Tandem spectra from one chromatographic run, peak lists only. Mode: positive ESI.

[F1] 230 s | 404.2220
118.0551/89
141.0881/80
144.1879/80
159.0461/82
188.1060/103
255.9837/91
281.0055/82
291.1575/101
358.4124/80
358.9209/116
365.4386/78
386.1718/87
401.7244/93
404.2174/1000

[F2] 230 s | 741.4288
200.0408/183
205.0564/174
332.1375/196
395.1106/223
414.9666/183
493.1444/165
554.8291/219
622.8303/188
650.1804/170
656.1172/210
659.7188/188
676.8084/174
697.1013/210
741.4194/1000

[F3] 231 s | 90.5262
79.0172/1000
88.0241/867
88.5241/400
90.5270/353

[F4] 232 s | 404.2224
89.0591/110
124.0747/150
146.0902/139
155.0928/106
164.0969/249
167.0811/106
175.1061/129
178.9963/120
199.1218/113
217.1337/106
338.9242/117
341.9296/131
384.1925/117
404.2222/1000

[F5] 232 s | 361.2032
80.0530/356
120.0798/383
146.0974/403
162.0701/295
177.1147/342
215.8900/275
231.0630/409
273.9652/322
300.2958/248
306.1417/309
320.8801/389
331.1738/302
343.1480/262
361.2003/1000

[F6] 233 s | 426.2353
118.0898/144
136.0061/153
141.0056/155
143.0939/155
210.1229/130
260.9047/172
274.1633/147
294.9883/178
296.0755/150
307.1000/141
343.1635/133
395.1309/133
398.7288/150
426.2309/1000

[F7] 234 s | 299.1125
117.0891/269
157.1782/83
179.1058/179
187.0575/145
212.9055/297
215.1021/352
241.9020/490
245.1235/193
253.1820/331
254.0910/283
262.8358/228
278.9525/455
297.1442/179
299.1124/1000

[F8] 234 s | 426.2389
129.0917/151
146.1027/201
153.1673/160
163.0825/157
166.0958/186
177.1088/211
199.1224/160
254.8337/176
276.8739/164
341.0449/176
376.1047/214
385.1900/164
402.7304/164
426.2353/1000

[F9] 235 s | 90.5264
79.0168/1000
79.5221/57
80.7613/38
88.0226/994
88.3716/134
90.5253/344

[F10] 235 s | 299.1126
88.0466/344
135.0521/328
183.1369/454
210.9658/420
226.9494/328
251.9905/328
257.2491/622
258.0409/353
261.1042/336
266.0833/378
267.9097/437
281.0494/286
289.8395/462
299.1109/1000

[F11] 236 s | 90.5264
79.0160/958
79.0827/63
80.0247/272
88.0233/1000
89.0158/298

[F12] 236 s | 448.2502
123.0469/149
133.0846/333
139.0780/191
155.1017/177
163.0467/142
186.1147/156
255.2685/149
276.1493/194
305.9717/149
333.0736/253
409.8899/188
417.1942/153
423.4532/156
448.2502/1000

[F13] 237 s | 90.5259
75.0464/75
79.0170/625
79.1358/138
79.1623/47
79.5192/213
88.0229/1000
88.2574/103
88.5248/202
90.5257/447

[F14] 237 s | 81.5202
79.0173/1000
79.5184/382

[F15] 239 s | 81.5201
78.9661/483
79.0186/1000

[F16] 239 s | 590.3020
87.0434/279
180.0546/279
217.0755/306
232.1330/312
277.9137/344
302.1811/295
320.6901/268
340.6993/301
348.9387/306
451.2845/257
475.2592/268
542.1603/257
582.6556/284
590.2994/1000

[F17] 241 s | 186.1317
75.0291/149
89.0438/196
112.0987/124
127.0942/240
143.9929/249
145.1029/434
145.1303/138
163.1157/1000
163.9849/160
164.1225/141
179.9983/149
181.1274/251
181.1528/141
186.1317/174

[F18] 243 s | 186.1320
84.9611/148
95.0151/138
97.0460/166
103.0572/169
118.0768/135
131.9727/145
140.0319/172
143.9994/176
145.1069/348
151.0744/169
163.1142/1000
164.1177/293
181.0942/186
186.1298/841

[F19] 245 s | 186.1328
93.0384/191
105.0352/229
117.0740/183
117.9796/202
143.9988/307
145.1027/562
150.0546/169
162.0070/236
163.1131/1000
163.9393/169
173.1198/214
175.0854/225
181.1241/322
186.1315/637

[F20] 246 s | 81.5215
79.0162/1000
79.0615/196
80.0140/607

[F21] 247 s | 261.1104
109.1038/145
136.9356/85
157.0811/96
203.1077/116
205.1309/147
218.9258/96
219.1230/113
231.1090/159
239.0370/119
241.9579/91
245.1331/130
249.1696/145
254.9638/156
261.1108/1000

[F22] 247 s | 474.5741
89.0610/510
115.0365/530
144.0807/780
147.0466/760
155.1016/570
168.1140/520
306.9853/560
331.8156/620
390.2127/520
466.5588/530
472.5752/650
472.8403/630
472.8952/600
474.5754/1000

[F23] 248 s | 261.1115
106.0528/78
123.0403/75
145.0252/68
149.0659/85
183.9883/75
200.9309/64
217.0756/76
219.0934/73
234.9738/85
237.9588/87
240.9132/83
246.8704/68
249.9895/95
261.1104/1000

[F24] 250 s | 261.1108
107.9621/116
135.0545/102
147.0441/107
147.0706/158
151.0406/102
161.8882/104
194.9542/131
200.9225/102
209.1927/116
219.1376/155
221.9790/170
246.0805/128
247.3019/116
261.1117/1000

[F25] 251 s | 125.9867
84.9226/769
84.9576/654
115.0279/769
122.9631/961
125.9853/1000

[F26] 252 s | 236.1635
109.0975/387
121.0978/253
165.0567/211
170.0198/437
197.1011/430
212.9636/289
213.0768/232
214.1174/317
215.0293/239
219.1705/444
236.1617/1000

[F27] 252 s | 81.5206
79.0176/1000

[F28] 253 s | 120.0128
97.0166/145
97.9946/156
101.0181/206
101.9477/124
120.0131/1000

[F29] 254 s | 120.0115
97.0002/248
97.0283/403
102.0100/342
102.9664/315
106.9455/67
120.0135/1000

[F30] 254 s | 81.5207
75.5348/358
79.0175/1000
79.9517/244

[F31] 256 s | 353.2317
135.0511/1000
164.1199/373
166.9346/327
213.1605/264
221.0255/400
229.8463/318
259.1595/364
272.8865/436
291.1913/327
295.1107/555
301.0511/345
313.1411/354
316.8227/227
351.2267/245

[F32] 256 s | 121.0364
78.9889/559
81.0312/369
88.0202/1000
97.0302/450
97.9964/342
101.9536/360
103.1157/342

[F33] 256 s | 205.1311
78.9023/275
97.9905/467
163.9416/317
182.9830/483
186.9946/333
193.0921/392
194.1050/383
195.0899/292
205.1303/1000

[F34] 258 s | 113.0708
86.0620/1000
93.0038/434
97.0302/469
102.0039/451
113.0705/513

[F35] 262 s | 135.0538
124.0127/161
135.0531/1000

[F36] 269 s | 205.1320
128.9515/244
134.9991/282
138.1250/359
165.1333/290
178.1250/221
180.9872/305
203.0311/374
205.1294/1000

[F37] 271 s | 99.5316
79.0194/943
87.0026/232
88.0241/1000
97.0244/754

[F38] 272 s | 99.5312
79.0173/1000
80.9453/442
88.0091/519
88.0214/836

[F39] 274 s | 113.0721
86.0581/1000
87.0637/405
89.0006/435
93.0536/336
113.0726/649

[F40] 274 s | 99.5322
88.0237/186
96.5253/373
97.0291/1000
99.5342/471

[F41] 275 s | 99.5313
79.0190/537
88.0221/1000
97.0273/806

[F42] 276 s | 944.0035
194.0774/362
250.1814/440
332.0759/336
393.2193/319
504.1809/543
565.9355/302
681.6447/302
748.4837/414
758.2443/388
791.3480/483
811.1815/517
812.4849/457
921.9795/336
943.9938/1000

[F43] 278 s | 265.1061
119.0881/118
124.9514/79
140.0764/120
162.0069/120
200.9588/89
211.8386/77
213.2681/83
219.0989/89
224.9339/101
226.8170/85
231.2113/85
243.1033/108
250.9429/97
265.1049/1000

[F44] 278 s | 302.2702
137.0959/351
185.1201/463
200.2006/269
227.2186/261
228.1939/403
230.9301/269
250.9429/216
253.0740/358
262.7484/522
264.2418/343
266.2451/1000
267.2552/299
284.1548/299
284.2599/485

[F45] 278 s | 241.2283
97.0655/354
113.0604/441
115.9982/283
123.1174/354
163.0694/386
181.0592/354
194.9678/220
215.0260/409
217.0928/386
219.0695/339
223.1745/134
224.1739/173
225.1129/346
241.2279/1000

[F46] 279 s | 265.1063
140.0694/62
146.9715/47
152.9431/57
165.0820/81
169.9263/69
194.1301/81
199.9564/47
222.1329/87
222.1803/71
235.2114/90
244.1123/78
263.1290/99
263.3226/68
265.1044/1000

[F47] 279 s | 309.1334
88.1155/83
149.1277/83
189.1057/97
194.1439/136
195.1012/64
197.0478/106
206.8918/74
215.1369/99
235.1260/74
250.1905/92
255.1222/122
280.9555/69
307.1020/87
309.1308/1000

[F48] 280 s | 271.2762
117.8866/183
158.9659/228
172.0432/294
198.9312/189
201.0548/217
230.9997/217
240.2332/950
249.1440/306
250.1371/395
254.2430/206
259.1213/200
262.1460/294
269.1509/217
271.2775/1000

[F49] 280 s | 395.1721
223.2132/1000
227.0838/586
228.8946/690
240.1202/896
326.8774/776
335.8049/362
351.9430/741
354.1553/793
357.1597/603
369.9771/293
372.2491/603

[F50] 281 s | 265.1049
178.1167/140
179.9183/132
180.0036/68
230.9271/152
237.0971/156
244.1189/176
244.9395/156
263.1806/56
265.1031/1000

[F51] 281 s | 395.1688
206.9461/148
241.1320/145
241.2401/164
248.2375/179
265.1108/126
291.1914/164
347.0302/148
349.1650/107
355.1890/126
361.2305/126
373.1359/110
389.8819/145
393.2586/129
395.1664/1000

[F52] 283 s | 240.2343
95.0888/611
97.1028/778
180.9497/1000
201.0155/537
205.0566/796
215.0000/611
216.9935/667

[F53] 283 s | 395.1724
107.1370/195
203.0310/214
205.1421/227
263.2390/209
279.1950/205
283.0198/232
295.0941/218
336.1005/186
361.2498/195
367.4530/277
371.6779/268
372.8368/195
382.0405/227
395.1673/1000

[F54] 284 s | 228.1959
76.0401/1000
93.0672/273
97.9868/391
103.9517/455
138.9819/446
148.1169/382
175.1592/400
176.1503/345
177.1575/300
193.1727/409
194.1636/464
211.1708/273
213.9748/427
228.1955/455

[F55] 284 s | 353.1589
198.9427/354
213.0478/312
239.0861/292
262.2140/250
276.1230/382
279.9068/292
309.8913/278
311.1214/333
313.1841/285
323.1239/354
331.3085/264
351.1231/382
351.2126/243
353.1552/1000

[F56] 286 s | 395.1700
137.0962/172
153.0935/252
165.1283/247
205.1251/162
247.1143/192
271.1061/288
300.9759/212
335.9075/278
340.0428/227
340.1565/167
351.2127/192
353.2208/217
379.3554/192
395.1715/1000

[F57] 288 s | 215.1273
83.0869/241
100.8961/265
105.0541/1000
106.0580/315
155.0582/247
162.0424/210
173.1065/253
175.0352/222
175.1010/340
191.1349/401
193.1253/327
197.0505/321
197.1622/222
204.0920/271

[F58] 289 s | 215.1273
105.0538/1000
106.0608/320
193.1363/160
201.9523/336
205.0078/352

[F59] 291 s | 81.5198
79.0173/1000

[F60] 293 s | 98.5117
80.9901/1000

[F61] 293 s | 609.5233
80.0567/167
149.0962/107
187.0791/120
237.9462/141
294.2388/1000
295.1862/107
295.2424/195
296.2503/117
317.2904/133
326.8846/117
345.8912/117
370.8154/115
453.2043/117
513.1656/125

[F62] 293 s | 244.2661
135.0521/356
223.0141/186
233.9168/500
244.2628/1000

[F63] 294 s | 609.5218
162.0805/210
176.9402/181
199.8327/263
250.2462/190
294.2407/1000
294.2950/278
295.2469/356
407.2284/190
484.7711/215
494.0194/239
495.0146/195
606.2548/190
607.3130/210
607.4258/195

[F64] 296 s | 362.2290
95.0888/358
167.0659/388
201.0098/351
268.2578/261
278.0132/403
294.2414/1000
295.2460/709
300.8791/313
302.8937/291
313.9516/328
316.3914/306
339.2361/299
343.4029/388
350.3333/284

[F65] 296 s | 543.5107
104.0672/43
169.0719/68
208.7643/44
272.2589/1000
273.2602/264
294.2375/77
454.1875/46
498.0551/53
498.4891/45
498.5257/44
507.5004/65
510.5068/50
532.7727/56
543.5117/319

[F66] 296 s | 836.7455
187.0330/139
294.1451/117
294.2401/1000
295.2448/256
312.2413/131
427.3790/178
535.8897/117
565.4907/905
566.4956/460
567.4985/276
605.0120/139
638.3330/156
664.9659/142
681.3492/136

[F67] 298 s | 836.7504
134.8396/149
294.2402/563
295.2394/353
349.1951/133
565.4901/1000
566.4935/489
566.5608/139
567.5296/173
585.3808/149
605.1246/127
637.9261/127
674.4260/139
712.9817/124
762.3854/136

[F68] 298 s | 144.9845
91.9195/190
93.8728/204
103.9532/190
104.0107/194
105.9545/147
121.9674/839
122.0198/521
122.9697/232
123.9642/265
124.9760/275
126.9537/171
131.9623/284
133.9611/208
144.9805/1000

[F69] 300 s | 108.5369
89.5081/243
90.9439/309
97.5129/362
98.5107/1000

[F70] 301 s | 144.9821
103.9552/373
104.0165/405
118.0639/214
120.9818/413
121.8584/341
121.9634/770
122.0199/365
123.0270/476
123.9708/397
125.9825/317
131.9659/206
132.1282/111
133.9634/310
144.9835/1000

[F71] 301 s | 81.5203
79.0193/1000
79.5202/730
79.8291/190

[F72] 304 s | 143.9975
84.9603/645
121.9647/1000
121.9813/405
122.0209/405
128.0023/306
131.9613/248
133.9772/306

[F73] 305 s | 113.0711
86.0589/1000
96.0804/384
113.0672/509

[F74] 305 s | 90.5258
79.0175/558
79.9393/81
88.0243/1000

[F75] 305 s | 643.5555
171.1340/358
283.1869/467
295.2477/333
494.2935/458
506.5103/350
552.4426/308
578.7969/367
587.7888/350
594.4764/308
608.5046/300
609.3242/367
626.5284/508
641.4619/342
643.5538/1000

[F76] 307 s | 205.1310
129.9562/371
131.0058/216
159.9732/52
182.0939/526
186.9486/310
205.1316/1000

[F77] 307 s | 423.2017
212.0355/94
259.0828/106
288.9321/94
309.1349/100
310.2620/94
332.3296/90
341.4225/106
346.0391/98
361.9680/90
365.2371/90
372.3564/90
420.1931/129
421.3354/120
423.1998/1000

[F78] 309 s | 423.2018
95.0519/67
132.0343/94
267.1154/70
275.9376/106
277.1978/68
325.0784/86
327.2299/86
348.1475/68
354.0543/112
359.8711/83
362.1384/79
387.2905/76
393.2154/70
423.1990/1000

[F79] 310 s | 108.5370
89.5100/386
98.0142/428
98.5097/1000
108.5393/454

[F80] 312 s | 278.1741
75.0687/226
95.1158/158
99.1001/185
111.1174/281
179.1001/349
194.0302/164
197.1007/274
235.1746/116
248.9712/226
250.9050/294
254.9470/233
256.1777/315
258.9611/288
278.1776/1000

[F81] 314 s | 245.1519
107.9598/291
135.0527/1000
155.1416/509
174.1311/118
192.7965/55
209.1808/273
214.1460/491
229.1743/364
245.1488/636

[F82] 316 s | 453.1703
177.0382/147
251.2014/105
265.0716/111
277.8804/111
332.2210/105
339.1700/114
365.1271/111
370.8806/108
382.2697/117
383.2113/135
409.9381/123
410.1751/123
448.8117/117
453.1678/1000

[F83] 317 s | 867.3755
151.0209/107
231.0693/107
253.7993/145
452.8700/121
453.1677/1000
453.2281/225
454.1682/370
455.1660/153
455.1715/128
456.1749/116
509.0561/133
666.7208/128
717.4012/104
809.1891/109

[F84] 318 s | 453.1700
268.2637/104
269.2683/101
305.1718/99
334.8652/97
337.8599/108
359.2184/94
365.6896/122
368.8990/101
382.0362/97
396.1154/106
409.0364/168
409.1611/104
414.4766/113
453.1676/1000

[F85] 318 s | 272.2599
90.9818/940
104.0720/980
105.0739/800
106.8818/960
128.9468/980
151.0135/600
158.9609/880
174.9879/280
191.1763/1000
209.1867/620
209.7941/400
214.0094/960
255.2016/760
270.2712/860

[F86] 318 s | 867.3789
193.1254/108
351.2791/94
364.8951/103
438.2110/99
453.1670/1000
454.1702/223
454.3269/129
455.1815/150
456.1644/96
547.4566/115
605.2952/101
656.5096/120
729.4047/127
864.3955/101

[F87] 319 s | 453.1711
211.2020/125
237.1428/131
240.8817/134
268.2679/140
269.2648/140
271.1512/152
324.9453/137
365.8642/131
367.2045/128
405.2796/134
407.9787/137
422.1193/152
442.7516/236
453.1666/1000

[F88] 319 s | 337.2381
167.0065/208
220.8864/255
221.8570/203
239.2362/165
241.1071/193
242.9140/118
268.8994/212
271.2003/184
273.7677/189
284.7248/52
294.9193/198
298.9049/151
335.1233/212
337.2342/1000

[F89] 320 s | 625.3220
133.0898/251
153.0881/213
177.1120/289
211.0922/208
255.0234/204
383.2341/303
422.8592/228
437.2176/536
438.2393/213
449.2156/208
455.2086/208
477.3113/232
514.0710/251
625.3193/1000

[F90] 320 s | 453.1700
151.1015/93
173.0987/100
253.9227/77
283.0830/77
283.1131/125
373.9163/102
385.1485/81
391.3088/72
392.1945/130
399.9683/91
411.1750/86
419.3130/77
451.3093/158
453.1672/1000

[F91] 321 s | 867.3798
363.3808/154
447.7756/146
453.1664/1000
454.1773/571
454.2209/143
455.1685/154
456.1898/182
477.1944/146
551.7975/139
655.1190/150
729.3563/150
746.9119/154
750.1876/161
826.4105/196

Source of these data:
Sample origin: Homo sapiens
MS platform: maXis
Sample: method: C18 reverse phase, ESI positive, maXis; clinical group: healthy; extract: ethanol-water (1:1); material: hand skin swab
Data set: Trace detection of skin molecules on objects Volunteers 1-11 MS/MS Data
